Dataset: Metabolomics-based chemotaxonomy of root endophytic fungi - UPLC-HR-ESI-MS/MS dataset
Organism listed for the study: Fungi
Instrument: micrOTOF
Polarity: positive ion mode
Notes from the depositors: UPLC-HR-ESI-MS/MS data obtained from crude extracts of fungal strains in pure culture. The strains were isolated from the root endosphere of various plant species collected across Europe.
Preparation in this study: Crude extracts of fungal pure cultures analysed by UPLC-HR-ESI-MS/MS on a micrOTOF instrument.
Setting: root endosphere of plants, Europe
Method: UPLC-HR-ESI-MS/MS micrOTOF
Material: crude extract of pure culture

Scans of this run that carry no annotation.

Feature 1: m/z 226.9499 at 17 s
#m/z	Intensity
128.056	100.0
115.944	96.7
115.084	75.5
97.016	74.5
97.022	65.6
100.940	65.6
100.946	64.5
98.946	54.4
117.957	46.7
97.010	41.1
98.940	38.9
98.952	34.4
97.029	28.9
100.933	28.9
100.953	28.9
134.142	26.7
144.966	18.9
100.959	14.4

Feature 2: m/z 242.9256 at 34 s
#m/z	Intensity
98.007	100.0
98.013	88.2
218.039	80.4
218.029	72.6
98.001	51.0
218.048	43.1
98.020	39.2
218.020	29.4
98.026	17.7
218.057	15.7

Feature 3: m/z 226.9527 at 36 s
#m/z	Intensity
97.072	100.0
97.079	87.7
146.961	87.7
121.067	86.1
128.963	73.8
147.062	69.2
97.066	53.9
97.085	36.9
97.035	32.3
97.041	32.3
97.047	26.1
97.060	26.1
97.054	21.5
97.091	20.0

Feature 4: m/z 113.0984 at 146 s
#m/z	Intensity
105.202	100.0
105.208	86.7
105.195	50.0
105.215	43.3
105.221	16.7

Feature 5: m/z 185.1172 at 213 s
#m/z	Intensity
119.070	100.0
137.063	88.9
135.107	58.7

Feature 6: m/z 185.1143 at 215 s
#m/z	Intensity
123.081	100.0
127.001	75.0
98.990	73.9
98.997	68.2
119.021	68.2
118.060	56.8
98.984	39.8
99.003	35.2
99.009	17.0
124.991	9.1

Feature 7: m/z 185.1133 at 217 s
#m/z	Intensity
147.031	100.0
98.952	75.3
136.989	65.9
98.959	60.0
98.946	47.1
98.965	24.7
113.144	16.5
98.971	12.9
98.940	10.6
124.991	9.4

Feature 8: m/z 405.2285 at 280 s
#m/z	Intensity
143.122	100.0
210.140	91.9
241.147	90.5
274.108	89.2
142.090	82.4
211.071	81.1
128.106	79.7
318.156	79.7
272.124	78.4
234.079	67.6
245.118	66.2
159.122	59.5
175.119	58.1
179.066	58.1
279.126	58.1
181.095	50.0
373.161	50.0
186.103	47.3
317.194	45.9

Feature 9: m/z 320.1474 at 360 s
#m/z	Intensity
262.046	100.0
147.115	91.4
220.078	85.0
183.126	82.8
95.080	81.7
231.076	78.5
209.101	75.3
207.076	70.9
221.107	65.6
95.074	63.4
131.041	63.4
131.085	59.1
171.017	59.1
158.106	55.9
219.071	55.9
157.101	54.8
183.083	54.8
280.166	54.8
288.078	53.8
95.087	50.5
133.092	49.5
112.059	48.4

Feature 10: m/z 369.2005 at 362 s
#m/z	Intensity
107.086	100.0
244.959	97.6
191.031	92.9
187.110	89.3
119.084	88.1
126.980	86.9
308.287	82.1
95.080	78.6
282.051	78.6
327.122	75.0
95.087	70.2
123.060	69.0
265.191	63.1
123.088	59.5
227.096	58.3
171.125	57.1
189.166	54.8
159.098	53.6
211.182	51.2
237.159	46.4
239.061	41.7

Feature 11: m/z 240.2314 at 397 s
#m/z	Intensity
172.107	100.0
133.107	95.7
208.128	92.8
130.947	91.3
210.103	91.3
174.054	58.0
121.011	29.0
193.965	26.1

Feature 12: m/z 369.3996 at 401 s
#m/z	Intensity
349.027	100.0
312.203	97.8
169.096	89.9
95.080	78.7
346.185	71.9
220.182	69.7
183.109	66.3
95.074	58.4
95.087	48.3
139.078	44.9
225.158	43.8
192.042	42.7
253.127	36.0
255.102	27.0
199.982	24.7

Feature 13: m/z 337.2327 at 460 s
#m/z	Intensity
109.093	100.0
266.019	83.8
294.255	39.7

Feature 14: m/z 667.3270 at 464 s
#m/z	Intensity
366.213	100.0
97.091	95.4
97.085	93.0
503.252	93.0
198.127	90.7
241.177	88.4
243.153	87.2
503.266	87.2
331.225	82.6
192.103	80.2
207.113	80.2
366.201	80.2
366.225	80.2
194.116	79.1
241.186	77.9
390.184	76.8
314.113	75.6
192.112	74.4
106.050	73.2
331.236	72.1
308.075	70.9
333.216	70.9

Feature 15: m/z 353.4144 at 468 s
#m/z	Intensity
246.901	100.0
123.907	77.2
157.101	74.7
285.142	72.2
301.114	72.2
160.133	59.5
107.093	51.9
104.993	50.6
107.112	29.1
198.207	22.8
290.736	20.3

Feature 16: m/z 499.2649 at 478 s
#m/z	Intensity
377.308	100.0
448.278	82.2
309.057	78.9
139.048	74.5
260.035	68.9
280.060	66.7
495.248	62.2
178.090	60.0
353.061	56.7
451.106	56.7
137.085	55.6
313.045	53.3
123.116	52.2
325.196	47.8
234.215	41.1
269.094	34.4
398.204	34.4
411.404	31.1

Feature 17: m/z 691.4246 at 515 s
#m/z	Intensity
313.213	100.0
129.071	94.2
129.064	90.4
201.115	87.5
405.154	85.6
405.141	84.6
313.202	83.6
215.169	82.7
95.087	79.8
313.225	77.9
197.145	72.1
215.178	69.2
405.090	67.3
201.106	65.4
95.093	62.5
295.247	61.5
353.276	60.6
291.039	59.6
230.970	58.6
382.929	58.6
405.103	58.6
201.124	56.7

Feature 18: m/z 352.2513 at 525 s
#m/z	Intensity
135.115	100.0
110.077	87.0
154.083	76.6
159.114	64.9
191.092	63.6
252.158	61.0
167.054	58.4
218.048	57.1
287.270	15.6

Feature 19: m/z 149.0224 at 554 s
#m/z	Intensity
118.696	100.0

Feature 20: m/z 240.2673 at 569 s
#m/z	Intensity
131.085	100.0
96.036	89.9
111.026	82.0
96.043	78.7
134.886	73.0
102.124	70.8
161.050	64.1
179.058	59.6
118.026	57.3
96.030	49.4
131.959	46.1
171.125	44.9
119.042	36.0
96.049	34.8
96.055	16.9

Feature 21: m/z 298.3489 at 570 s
#m/z	Intensity
145.096	100.0
144.027	84.7
95.006	81.9
95.012	69.4
158.106	63.9
163.112	62.5
95.074	61.1
95.068	59.7
121.130	45.8
95.000	44.4
148.119	43.1
198.109	43.1
95.018	34.7
95.080	33.3
95.062	25.0
283.835	22.2

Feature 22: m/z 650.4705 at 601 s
#m/z	Intensity
650.474	100.0
267.222	32.3
526.336	19.0
187.145	18.7
173.150	17.3
211.163	17.3
272.041	17.0
424.962	16.5

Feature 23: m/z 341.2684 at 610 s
#m/z	Intensity
156.155	100.0
181.155	100.0
192.976	91.0
212.133	91.0
207.076	87.9
209.138	84.9
136.113	74.3
174.985	69.7
215.141	63.6
240.280	57.6
107.843	48.5

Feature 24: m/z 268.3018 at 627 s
#m/z	Intensity
184.030	100.0
159.074	95.6
230.169	71.1
123.116	66.7
169.005	64.5
134.997	63.3
133.063	58.9
136.024	53.3
97.035	44.4
97.041	43.3
244.810	24.4
97.029	20.0
97.047	18.9

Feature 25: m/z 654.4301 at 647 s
#m/z	Intensity
355.284	100.0
214.127	93.1
214.136	88.1
355.093	83.2
441.286	81.2
535.320	81.2
156.116	78.2
186.155	78.2
441.299	76.2
139.956	75.2
355.272	75.2
196.049	72.3
186.164	70.3
156.108	67.3
355.081	67.3
355.296	67.3
196.058	66.4
129.114	65.3
131.085	65.3
210.168	65.3
314.170	65.3
268.230	63.4

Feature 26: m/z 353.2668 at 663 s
#m/z	Intensity
224.025	100.0
254.017	98.6
324.326	95.8
254.301	94.4
225.034	93.1
170.984	83.3
184.987	81.9
169.005	79.2
175.136	79.2
155.023	70.8
139.986	62.5
127.977	61.1
319.324	59.7
325.138	55.6
118.959	52.8
228.035	51.4
204.998	47.2
175.044	43.1

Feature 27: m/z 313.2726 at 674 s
#m/z	Intensity
215.094	100.0
109.100	77.6
186.181	77.6
150.096	75.3
103.076	73.0
186.138	71.8
197.109	70.6
105.065	67.1
225.158	56.5
195.143	48.2
103.044	43.5
95.093	36.5
95.099	36.5

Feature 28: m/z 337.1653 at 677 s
#m/z	Intensity
229.053	100.0
97.066	81.1
171.000	77.1
182.980	77.1
154.999	75.7
186.997	74.3
161.131	71.6
168.980	71.6
279.221	70.3
97.060	62.2
97.072	47.3
287.819	29.7

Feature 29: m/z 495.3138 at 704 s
#m/z	Intensity
211.126	100.0
112.079	87.5
309.113	80.7
311.115	77.3
126.994	75.0
213.013	73.9
135.122	72.7
223.104	72.7
279.179	72.7
269.084	71.6
145.112	70.5
293.177	67.0
256.097	65.9
181.035	58.0
255.975	58.0
433.224	58.0
327.191	54.5
411.404	50.0

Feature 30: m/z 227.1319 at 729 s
#m/z	Intensity
116.965	100.0
174.968	90.8
97.097	42.5
97.091	33.3
97.104	23.0
97.085	11.5

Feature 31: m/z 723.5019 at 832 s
#m/z	Intensity
701.255	100.0
700.212	88.9
691.467	84.9
701.389	83.8
700.313	78.3
723.494	75.1
692.469	38.5
721.463	36.5
700.784	27.9
535.409	22.3
700.649	18.5
